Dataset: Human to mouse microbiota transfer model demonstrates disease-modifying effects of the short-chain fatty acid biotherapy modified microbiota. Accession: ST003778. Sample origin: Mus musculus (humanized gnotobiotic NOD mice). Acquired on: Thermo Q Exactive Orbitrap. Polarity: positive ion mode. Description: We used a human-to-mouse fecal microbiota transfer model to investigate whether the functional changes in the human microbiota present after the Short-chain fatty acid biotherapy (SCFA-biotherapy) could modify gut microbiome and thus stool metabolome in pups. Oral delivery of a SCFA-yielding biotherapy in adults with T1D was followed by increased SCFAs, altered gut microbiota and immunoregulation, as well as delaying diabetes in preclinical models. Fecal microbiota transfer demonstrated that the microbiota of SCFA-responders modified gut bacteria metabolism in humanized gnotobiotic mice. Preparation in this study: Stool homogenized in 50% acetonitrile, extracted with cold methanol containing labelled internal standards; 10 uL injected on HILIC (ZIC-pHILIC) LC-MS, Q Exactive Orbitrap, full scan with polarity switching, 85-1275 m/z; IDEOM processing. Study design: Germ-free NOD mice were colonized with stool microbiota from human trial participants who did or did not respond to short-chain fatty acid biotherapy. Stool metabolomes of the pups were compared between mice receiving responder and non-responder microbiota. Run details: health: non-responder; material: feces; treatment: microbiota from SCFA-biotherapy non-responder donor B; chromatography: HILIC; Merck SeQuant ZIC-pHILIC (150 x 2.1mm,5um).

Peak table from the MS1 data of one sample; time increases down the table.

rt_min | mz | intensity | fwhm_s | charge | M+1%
12.72 | 379.1716 | 1.3e6 | 28 | - | -
12.72 | 132.0656 | 1.1e6 | 9 | - | -
12.74 | 273.1448 | 4.8e6 | 24 | - | -
12.74 | 289.2071 | 3.1e6 | 17 | - | -
12.74 | 340.1872 | 2.2e6 | 13 | - | -
12.74 | 116.0398 | 2.1e6 | 7 | - | -
12.74 | 294.1817 | 1.9e6 | 20 | - | -
12.74 | 421.1625 | 1.2e6 | 13 | - | -
12.74 | 247.0580 | 1.0e6 | 19 | - | -
12.75 | 299.1363 | 3.4e6 | 23 | - | -
12.75 | 337.1625 | 2.8e6 | 21 | 1 | 32
12.77 | 375.1399 | 3.6e6 | 23 | 1 | 27
12.77 | 240.1347 | 3.2e6 | 25 | - | -
12.77 | 259.0928 | 2.2e6 | 28 | - | -
12.77 | 318.2030 | 1.6e6 | 15 | - | -
12.77 | 437.1274 | 1.3e6 | 17 | - | -
12.78 | 411.2243 | 2.9e6 | 13 | - | -
12.78 | 214.1191 | 2.5e6 | 19 | - | -
12.78 | 189.0877 | 2.3e6 | 28 | - | -
12.78 | 272.0762 | 1.0e6 | 25 | - | -
12.80 | 292.1034 | 4.3e6 | 24 | - | -
12.80 | 180.0871 | 4.0e6 | 18 | - | -
12.80 | 223.0818 | 1.3e6 | 28 | - | -
12.80 | 273.1073 | 1.2e6 | 10 | - | -
12.80 | 432.1734 | 1.0e6 | 13 | - | -
12.81 | 365.1738 | 4.0e6 | 13 | 1 | 33
12.81 | 289.1394 | 3.1e6 | 29 | - | -
12.81 | 210.1130 | 2.4e6 | 16 | - | -
12.81 | 215.0534 | 2.1e6 | 17 | - | -
12.81 | 242.1140 | 1.9e6 | 19 | - | -
12.81 | 172.0722 | 1.3e6 | 28 | - | -
12.83 | 168.9465 | 2.1e6 | 62 | - | -
12.83 | 357.1416 | 1.9e6 | 30 | - | -
12.83 | 347.2293 | 1.7e6 | 18 | - | -
12.83 | 375.1763 | 1.4e6 | 23 | - | -
12.83 | 398.1562 | 1.2e6 | 20 | - | -
12.84 | 245.0638 | 3.7e6 | 32 | - | -
12.84 | 397.1222 | 2.1e6 | 24 | - | -
12.84 | 233.1502 | 2.1e6 | 8 | - | -
12.84 | 143.0819 | 2.0e6 | 18 | - | -
12.84 | 186.1130 | 1.5e6 | 18 | - | -
12.84 | 413.0733 | 1.2e6 | 15 | - | -
12.84 | 267.0978 | 1.1e6 | 19 | - | -
12.86 | 240.1076 | 2.4e6 | 17 | - | -
12.86 | 184.0721 | 1.7e6 | 19 | - | -
12.86 | 388.8886 | 9.8e5 | 11 | - | -
12.87 | 425.2399 | 1.9e6 | 12 | - | -
12.87 | 322.6719 | 1.6e6 | 12 | - | -
12.87 | 387.1772 | 1.5e6 | 17 | - | -
12.87 | 381.1651 | 1.2e6 | 18 | - | -
12.87 | 206.0860 | 9.8e5 | 15 | - | -
12.89 | 234.0779 | 4.2e6 | 43 | - | -
12.89 | 391.1862 | 3.1e6 | 13 | 1 | 36
12.89 | 426.2102 | 2.2e6 | 14 | - | -
12.89 | 228.0984 | 1.8e6 | 41 | - | -
12.89 | 476.2370 | 1.5e6 | 14 | - | -
12.89 | 402.1511 | 1.3e6 | 4 | - | -
12.89 | 255.1459 | 1.3e6 | 14 | - | -
12.89 | 505.7573 | 1.2e6 | 7 | - | -
12.89 | 411.2605 | 9.8e5 | 18 | - | -
12.90 | 174.0876 | 4.4e6 | 14 | - | -
12.90 | 261.1087 | 1.8e6 | 24 | - | -
12.90 | 231.0979 | 1.6e6 | 34 | - | -
12.90 | 140.0343 | 1.4e6 | 15 | - | -
12.90 | 352.1607 | 1.1e6 | 10 | - | -
12.90 | 161.1001 | 9.9e5 | 15 | - | -
12.92 | 286.0903 | 4.9e6 | 20 | - | -
12.92 | 269.1130 | 3.2e6 | 18 | - | -
12.92 | 129.1024 | 3.0e6 | 20 | - | -
12.92 | 350.0964 | 2.8e6 | 14 | - | -
12.92 | 160.0762 | 2.4e6 | 7 | - | -
12.92 | 273.1812 | 1.9e6 | 9 | - | -
12.92 | 281.1116 | 1.4e6 | 5 | - | -
12.92 | 291.1193 | 1.4e6 | 25 | - | -
12.92 | 476.3298 | 1.2e6 | 45 | - | -
12.92 | 331.1499 | 1.1e6 | 24 | - | -
12.93 | 226.0824 | 3.1e6 | 14 | - | -
12.93 | 431.1662 | 1.5e6 | 25 | - | -
12.93 | 347.1938 | 1.4e6 | 15 | - | -
12.93 | 262.0917 | 1.2e6 | 16 | - | -
12.93 | 161.1598 | 1.2e6 | 8 | - | -
12.93 | 357.1620 | 1.1e6 | 18 | - | -
12.93 | 139.0181 | 1.0e6 | 25 | - | -
12.93 | 205.0910 | 1.0e6 | 24 | - | -
12.95 | 701.4946 | 2.7e6 | 53 | - | -
12.95 | 256.1181 | 2.3e6 | 17 | - | -
12.95 | 233.1136 | 2.2e6 | 40 | - | -
12.95 | 332.1935 | 2.1e6 | 23 | - | -
12.95 | 146.1652 | 1.7e6 | 17 | - | -
12.95 | 188.0922 | 1.7e6 | 35 | - | -
12.95 | 317.2189 | 1.7e6 | 23 | - | -
12.95 | 569.1701 | 1.2e6 | 11 | - | -
12.96 | 163.1161 | 2.3e6 | 15 | - | -
12.96 | 182.0945 | 2.1e6 | 17 | - | -
12.96 | 201.1240 | 1.7e6 | 16 | - | -
12.96 | 314.1836 | 1.6e6 | 16 | - | -
12.96 | 208.1816 | 1.3e6 | 49 | - | -
12.98 | 204.0637 | 3.6e6 | 17 | - | -
12.98 | 146.1058 | 3.2e6 | 4 | - | -
12.98 | 178.5822 | 1.6e6 | 12 | - | -
12.99 | 160.0815 | 4.9e6 | 7 | - | -
12.99 | 356.1580 | 4.0e6 | 15 | - | -
12.99 | 203.1032 | 2.7e6 | 15 | - | -
12.99 | 160.1668 | 2.1e6 | 8 | - | -
12.99 | 297.1184 | 2.1e6 | 18 | - | -
12.99 | 204.0982 | 2.1e6 | 28 | - | -
12.99 | 248.0273 | 1.9e6 | 16 | - | -
12.99 | 210.0979 | 1.3e6 | 26 | - | -
12.99 | 206.0858 | 1.3e6 | 9 | - | -
13.01 | 147.0442 | 2.9e6 | 13 | - | -
13.01 | 202.0958 | 2.6e6 | 25 | - | -
13.01 | 202.1080 | 2.2e6 | 33 | - | -
13.01 | 345.0463 | 1.8e6 | 16 | - | -
13.01 | 147.1153 | 1.3e6 | 14 | - | -
13.01 | 393.1882 | 1.2e6 | 25 | - | -
13.01 | 242.1139 | 1.1e6 | 15 | - | -
13.01 | 319.1621 | 1.1e6 | 15 | - | -
13.01 | 452.1763 | 1.1e6 | 15 | - | -
13.01 | 237.0974 | 1.0e6 | 15 | - | -
13.02 | 119.0493 | 2.6e6 | 18 | - | -
13.02 | 227.0644 | 2.3e6 | 31 | - | -
13.02 | 304.1025 | 1.9e6 | 49 | - | -
13.02 | 273.1079 | 1.4e6 | 13 | - | -
13.02 | 335.1357 | 1.3e6 | 14 | - | -
13.02 | 234.1086 | 1.3e6 | 32 | - | -
13.02 | 219.0978 | 1.0e6 | 16 | - | -
13.02 | 302.1222 | 1.0e6 | 34 | - | -
13.04 | 123.0443 | 5.0e6 | 15 | - | -
13.04 | 146.0977 | 3.7e6 | 7 | - | -
13.04 | 226.0458 | 3.3e6 | 17 | - | -
13.04 | 146.1300 | 3.3e6 | 5 | - | -
13.04 | 216.0873 | 3.1e6 | 52 | - | -
13.04 | 290.1229 | 3.1e6 | 33 | - | -
13.04 | 161.0923 | 3.0e6 | 19 | - | -
13.04 | 470.1879 | 2.0e6 | 40 | - | -
13.04 | 492.1700 | 2.0e6 | 15 | - | -
13.04 | 146.1337 | 2.0e6 | 6 | - | -
13.04 | 330.1490 | 1.6e6 | 21 | - | -
13.04 | 275.0742 | 1.5e6 | 19 | - | -
13.04 | 188.1036 | 1.5e6 | 25 | - | -
13.04 | 425.2403 | 1.1e6 | 6 | - | -
13.04 | 432.2098 | 1.1e6 | 47 | - | -
13.04 | 211.0199 | 1.0e6 | 6 | - | -
13.05 | 475.3262 | 3.5e6 | 90 | - | -
13.05 | 160.1851 | 2.8e6 | 8 | - | -
13.05 | 330.1158 | 2.0e6 | 15 | - | -
13.05 | 88.0758 | 1.4e6 | 13 | - | -
13.05 | 229.1188 | 1.3e6 | 26 | - | -
13.05 | 274.1760 | 1.1e6 | 13 | - | -
13.05 | 175.0583 | 1.1e6 | 14 | - | -
13.05 | 331.1984 | 1.0e6 | 10 | - | -
13.07 | 308.1354 | 4.2e6 | 26 | - | -
13.07 | 192.1090 | 4.1e6 | 16 | - | -
13.07 | 323.0645 | 4.1e6 | 16 | 1 | 19
13.07 | 285.1275 | 2.4e6 | 20 | - | -
13.07 | 347.1245 | 2.3e6 | 32 | - | -
13.07 | 218.1394 | 2.2e6 | 21 | - | -
13.07 | 160.0839 | 1.6e6 | 5 | - | -
13.07 | 283.1230 | 1.5e6 | 15 | - | -
13.07 | 183.0778 | 1.0e6 | 21 | - | -
13.08 | 147.0768 | 2.7e6 | 8 | - | -
13.08 | 349.1107 | 1.8e6 | 31 | - | -
13.08 | 298.1019 | 1.4e6 | 18 | - | -
13.08 | 182.1094 | 1.3e6 | 7 | - | -
13.08 | 257.1136 | 1.1e6 | 15 | - | -
13.08 | 386.1783 | 1.0e6 | 8 | - | -
13.10 | 160.1155 | 2.6e6 | 5 | - | -
13.10 | 345.1782 | 1.3e6 | 14 | - | -
13.11 | 415.1708 | 1.9e6 | 27 | - | -
13.11 | 146.1370 | 1.9e6 | 4 | - | -
13.11 | 225.0374 | 1.5e6 | 19 | - | -
13.11 | 385.1722 | 1.2e6 | 12 | - | -
13.13 | 281.1504 | 4.9e6 | 14 | 1 | 22
13.13 | 409.1827 | 3.9e6 | 21 | - | -
13.13 | 127.0688 | 1.7e6 | 18 | - | -
13.13 | 283.1658 | 1.6e6 | 16 | - | -
13.13 | 400.1725 | 1.1e6 | 9 | - | -
13.13 | 167.0573 | 1.1e6 | 16 | - | -
13.14 | 314.1091 | 2.8e6 | 17 | - | -
13.14 | 188.0359 | 2.6e6 | 16 | - | -
13.14 | 198.0766 | 2.3e6 | 32 | - | -
13.14 | 144.1023 | 1.6e6 | 10 | - | -
13.14 | 418.1970 | 1.4e6 | 19 | - | -
13.14 | 260.1490 | 1.1e6 | 17 | - | -
13.14 | 381.1871 | 1.1e6 | 22 | - | -
13.14 | 321.1480 | 1.0e6 | 16 | - | -
13.16 | 200.0673 | 1.1e6 | 15 | - | -
13.17 | 220.0823 | 3.6e6 | 18 | - | -
13.19 | 320.1456 | 4.0e6 | 45 | - | -
13.19 | 413.0738 | 1.8e6 | 16 | - | -
13.19 | 395.0626 | 1.3e6 | 19 | - | -
13.21 | 435.0551 | 1.1e6 | 20 | - | -
13.21 | 696.2562 | 9.8e5 | 11 | - | -
13.22 | 390.1073 | 4.7e6 | 18 | 1 | 16
13.22 | 408.1183 | 4.1e6 | 16 | - | -
13.22 | 274.1885 | 3.1e6 | 16 | - | -
13.22 | 159.1133 | 1.2e6 | 15 | - | -
13.22 | 244.1186 | 1.1e6 | 16 | - | -
13.24 | 290.1368 | 3.8e6 | 41 | - | -
13.24 | 357.1792 | 3.3e6 | 16 | - | -
13.24 | 180.0777 | 1.7e6 | 15 | - | -
13.24 | 394.7175 | 1.4e6 | 24 | 2 | 77
13.24 | 313.1153 | 1.1e6 | 18 | - | -
13.24 | 280.2127 | 1.1e6 | 21 | - | -
13.24 | 168.0497 | 1.0e6 | 15 | - | -
13.25 | 201.0876 | 2.3e6 | 50 | - | -
13.25 | 239.1509 | 2.0e6 | 15 | - | -
13.25 | 172.0675 | 1.7e6 | 17 | - | -
13.25 | 405.1626 | 1.3e6 | 33 | - | -
13.25 | 148.0432 | 1.2e6 | 12 | - | -
13.27 | 246.0613 | 1.5e6 | 14 | - | -
13.27 | 259.1408 | 1.4e6 | 16 | - | -
13.27 | 330.1317 | 1.1e6 | 37 | - | -
13.28 | 286.1765 | 1.6e6 | 16 | - | -
13.28 | 112.0759 | 1.2e6 | 12 | - | -
13.30 | 190.1192 | 4.0e6 | 14 | - | -
13.30 | 287.1241 | 3.4e6 | 25 | - | -
13.30 | 217.1554 | 2.4e6 | 27 | - | -
13.31 | 197.0905 | 3.5e6 | 16 | - | -
13.33 | 362.1435 | 3.8e6 | 19 | - | -
13.33 | 256.0934 | 2.8e6 | 23 | - | -
13.33 | 329.1474 | 1.2e6 | 22 | - | -
13.33 | 380.1825 | 1.1e6 | 20 | - | -
13.34 | 374.2403 | 4.2e6 | 19 | - | -
13.34 | 267.1348 | 3.8e6 | 18 | 1 | 18
13.34 | 194.1031 | 2.8e6 | 27 | - | -
13.34 | 301.1035 | 2.5e6 | 25 | 1 | 18
13.34 | 386.1666 | 1.2e6 | 21 | - | -
13.34 | 363.1583 | 9.8e5 | 16 | - | -
13.36 | 246.1818 | 3.4e6 | 17 | - | -
13.36 | 465.2569 | 1.4e6 | 29 | - | -
13.37 | 187.6244 | 1.2e6 | 16 | - | -
13.37 | 290.1517 | 1.1e6 | 17 | - | -
13.39 | 316.1591 | 1.5e6 | 20 | - | -
13.40 | 464.2536 | 4.8e6 | 33 | - | -
13.40 | 310.1151 | 2.7e6 | 21 | - | -
13.40 | 296.0999 | 2.3e6 | 16 | - | -
13.40 | 351.1292 | 1.4e6 | 18 | - | -
13.40 | 253.1553 | 1.3e6 | 19 | - | -
13.40 | 250.0931 | 1.3e6 | 23 | - | -
13.40 | 247.1124 | 1.2e6 | 16 | - | -
13.42 | 255.1460 | 3.5e6 | 20 | - | -
13.42 | 332.0960 | 1.3e6 | 27 | - | -
13.42 | 281.1120 | 1.2e6 | 19 | - | -
13.42 | 335.1448 | 1.1e6 | 27 | - | -
13.43 | 275.1609 | 2.4e6 | 30 | - | -
13.43 | 314.1460 | 1.6e6 | 20 | - | -
13.43 | 172.1199 | 1.6e6 | 70 | - | -
13.43 | 428.1426 | 1.1e6 | 33 | - | -
13.45 | 422.2507 | 1.6e6 | 18 | - | -
13.45 | 294.1448 | 1.5e6 | 15 | - | -
13.45 | 368.0614 | 1.1e6 | 22 | - | -
13.45 | 221.6393 | 1.1e6 | 42 | - | -
13.46 | 319.1515 | 4.3e6 | 21 | - | -
13.46 | 265.1281 | 1.1e6 | 17 | - | -
13.46 | 475.2388 | 1.0e6 | 26 | - | -
13.48 | 402.1512 | 2.7e6 | 29 | - | -
13.48 | 399.2608 | 2.6e6 | 16 | - | -
13.48 | 232.0823 | 2.0e6 | 81 | - | -
13.48 | 366.0644 | 1.9e6 | 24 | - | -
13.48 | 401.1674 | 1.4e6 | 36 | - | -
13.48 | 375.1769 | 1.1e6 | 24 | - | -
13.48 | 425.2406 | 1.0e6 | 28 | - | -
13.50 | 370.1977 | 3.2e6 | 17 | - | -
13.50 | 395.1670 | 1.9e6 | 22 | - | -
13.50 | 347.1573 | 1.4e6 | 47 | - | -
13.50 | 122.0239 | 1.0e6 | 18 | - | -
13.51 | 218.6245 | 2.4e6 | 22 | 2 | 24
13.51 | 143.0820 | 1.4e6 | 16 | - | -
13.51 | 272.1608 | 1.2e6 | 24 | - | -
13.51 | 451.2593 | 1.0e6 | 20 | - | -
13.53 | 308.1198 | 3.2e6 | 15 | - | -
13.53 | 351.1583 | 2.2e6 | 19 | - | -
13.53 | 200.6139 | 1.9e6 | 16 | - | -
13.53 | 260.1611 | 1.5e6 | 16 | - | -
13.53 | 211.0586 | 1.3e6 | 26 | - | -
13.53 | 354.2032 | 1.1e6 | 12 | - | -
13.54 | 324.1871 | 1.8e6 | 22 | - | -
13.56 | 296.1609 | 5.0e6 | 16 | - | -
13.56 | 304.1499 | 4.8e6 | 48 | - | -
13.56 | 407.1667 | 3.9e6 | 26 | - | -
13.56 | 450.2569 | 2.7e6 | 16 | - | -
13.56 | 177.5986 | 1.9e6 | 13 | - | -
13.56 | 358.1612 | 1.6e6 | 13 | - | -
13.56 | 441.2358 | 1.0e6 | 20 | - | -
13.56 | 442.1450 | 1.0e6 | 26 | - | -
13.57 | 364.1485 | 4.0e6 | 18 | 1 | 20
13.57 | 437.2437 | 3.8e6 | 18 | 1 | 20
13.57 | 219.1348 | 1.1e6 | 15 | - | -
13.59 | 303.1191 | 4.6e6 | 26 | - | -
13.59 | 325.1757 | 3.2e6 | 15 | - | -
13.59 | 228.0872 | 2.0e6 | 55 | - | -
13.59 | 399.1382 | 1.1e6 | 14 | - | -
13.60 | 273.1450 | 5.2e6 | 24 | - | -
13.60 | 239.1397 | 5.2e6 | 16 | - | -
13.60 | 364.1994 | 3.2e6 | 16 | - | -
13.60 | 202.1193 | 1.3e6 | 17 | - | -
13.62 | 377.1553 | 2.3e6 | 18 | - | -
13.62 | 346.1976 | 1.3e6 | 20 | - | -
13.62 | 332.1645 | 1.3e6 | 15 | - | -
13.63 | 397.2452 | 2.2e6 | 24 | - | -
13.63 | 304.1635 | 1.9e6 | 16 | - | -
13.63 | 331.6508 | 1.8e6 | 18 | - | -
13.63 | 168.0965 | 1.0e6 | 5 | - | -
13.63 | 278.1431 | 1.0e6 | 16 | - | -
13.65 | 118.0865 | 2.5e6 | 15 | - | -
13.65 | 240.0979 | 2.2e6 | 34 | - | -
13.65 | 360.1665 | 1.6e6 | 26 | - | -
13.65 | 168.0534 | 1.5e6 | 20 | - | -
13.65 | 335.1621 | 1.4e6 | 15 | - | -
13.65 | 291.0982 | 1.1e6 | 12 | - | -
13.65 | 307.0998 | 1.1e6 | 27 | - | -
13.66 | 244.1299 | 1.3e6 | 9 | - | -
13.66 | 252.1447 | 1.2e6 | 10 | - | -
13.68 | 164.0924 | 3.4e6 | 20 | - | -
13.68 | 213.0993 | 2.9e6 | 129 | 1 | 17
13.68 | 198.0381 | 2.2e6 | 17 | - | -
13.68 | 168.0625 | 2.1e6 | 16 | - | -
13.68 | 326.1712 | 1.5e6 | 19 | - | -
13.68 | 299.1221 | 1.4e6 | 33 | - | -
13.68 | 660.2796 | 1.3e6 | 24 | - | -
13.68 | 316.1147 | 1.3e6 | 18 | - | -
13.69 | 132.0659 | 3.1e6 | 18 | - | -
13.69 | 360.0707 | 2.0e6 | 16 | - | -
13.69 | 341.1836 | 1.8e6 | 23 | - | -
13.69 | 509.2621 | 9.9e5 | 15 | - | -
13.71 | 176.0560 | 3.1e6 | 17 | - | -
13.71 | 245.1250 | 2.5e6 | 16 | - | -
13.71 | 376.1719 | 2.3e6 | 35 | - | -
13.71 | 458.1890 | 2.2e6 | 23 | - | -
13.71 | 316.1332 | 1.1e6 | 18 | - | -
13.71 | 398.2027 | 1.0e6 | 23 | - | -
13.71 | 308.1975 | 9.8e5 | 24 | - | -
13.72 | 408.2348 | 3.1e6 | 19 | 1 | 27
13.72 | 169.0743 | 2.9e6 | 15 | - | -
13.72 | 318.1308 | 2.6e6 | 43 | - | -
13.72 | 95.0602 | 2.6e6 | 18 | - | -
13.72 | 150.0765 | 2.4e6 | 18 | - | -
13.72 | 287.0881 | 1.6e6 | 19 | - | -
13.72 | 212.0415 | 1.5e6 | 16 | - | -
13.74 | 288.1218 | 3.2e6 | 37 | - | -
13.74 | 138.0553 | 2.6e6 | 15 | - | -
13.74 | 332.1329 | 2.2e6 | 35 | - | -
13.74 | 135.0557 | 1.5e6 | 28 | - | -
13.74 | 294.1818 | 1.1e6 | 15 | - | -
13.74 | 284.1439 | 1.1e6 | 19 | - | -
13.74 | 375.1517 | 1.0e6 | 21 | - | -
13.75 | 210.0404 | 2.1e6 | 16 | - | -
13.77 | 168.1051 | 1.2e6 | 10 | - | -
13.77 | 145.1088 | 1.2e6 | 56 | - | -
13.77 | 460.9174 | 1.1e6 | 17 | - | -
13.78 | 300.1674 | 2.5e6 | 18 | - | -
13.78 | 168.1006 | 1.9e6 | 6 | - | -
13.78 | 254.1138 | 1.5e6 | 25 | - | -
13.80 | 184.0723 | 3.1e6 | 23 | - | -
13.80 | 168.0889 | 1.9e6 | 6 | - | -
13.80 | 260.1724 | 1.3e6 | 18 | - | -
13.80 | 145.0976 | 1.2e6 | 21 | - | -
13.81 | 214.0718 | 3.3e6 | 35 | - | -
13.83 | 187.1083 | 2.0e6 | 19 | - | -
13.84 | 226.0716 | 4.9e6 | 26 | - | -
13.84 | 421.1827 | 2.2e6 | 18 | - | -
13.86 | 309.1816 | 3.0e6 | 15 | - | -
13.86 | 476.2350 | 1.4e6 | 19 | - | -
13.86 | 351.2286 | 1.3e6 | 20 | - | -
13.87 | 305.1350 | 4.9e6 | 31 | 1 | 14
13.87 | 227.1398 | 1.6e6 | 15 | - | -
13.87 | 350.1707 | 1.1e6 | 26 | - | -
13.89 | 373.1731 | 3.0e6 | 34 | - | -
13.89 | 121.0687 | 1.6e6 | 14 | - | -
13.89 | 314.1356 | 1.6e6 | 23 | - | -
13.89 | 403.1941 | 1.1e6 | 9 | - | -
13.91 | 148.0973 | 5.0e6 | 17 | - | -
13.91 | 132.1023 | 4.1e6 | 15 | - | -
13.91 | 294.1061 | 3.7e6 | 15 | - | -
13.91 | 192.0872 | 2.0e6 | 18 | - | -
13.91 | 173.0927 | 1.6e6 | 15 | - | -
13.92 | 470.1881 | 1.9e6 | 26 | - | -
13.92 | 399.1771 | 1.2e6 | 37 | - | -
13.94 | 230.1140 | 1.5e6 | 19 | - | -
13.94 | 283.1648 | 1.5e6 | 23 | - | -
13.94 | 258.1336 | 1.2e6 | 21 | - | -
13.94 | 308.1537 | 1.0e6 | 14 | - | -
13.95 | 434.2258 | 2.9e6 | 25 | - | -
13.95 | 178.1080 | 1.9e6 | 15 | - | -
13.95 | 229.0824 | 1.0e6 | 14 | - | -
13.97 | 90.0552 | 4.1e6 | 14 | - | -
13.97 | 300.1924 | 3.6e6 | 21 | 1 | 17
13.97 | 208.6114 | 3.3e6 | 24 | - | -
13.97 | 313.1762 | 3.0e6 | 16 | - | -
13.97 | 312.1557 | 1.3e6 | 16 | - | -
13.97 | 399.7129 | 1.1e6 | 7 | 2 | 59
13.98 | 322.1765 | 2.8e6 | 18 | - | -
13.98 | 362.1570 | 2.5e6 | 25 | - | -
13.98 | 162.1130 | 2.1e6 | 14 | - | -
13.98 | 232.1188 | 1.5e6 | 20 | - | -
13.98 | 257.1251 | 1.3e6 | 15 | - | -
14.00 | 191.1034 | 2.4e6 | 16 | - | -
14.00 | 234.1344 | 1.0e6 | 32 | - | -
14.01 | 226.0829 | 2.2e6 | 17 | - | -
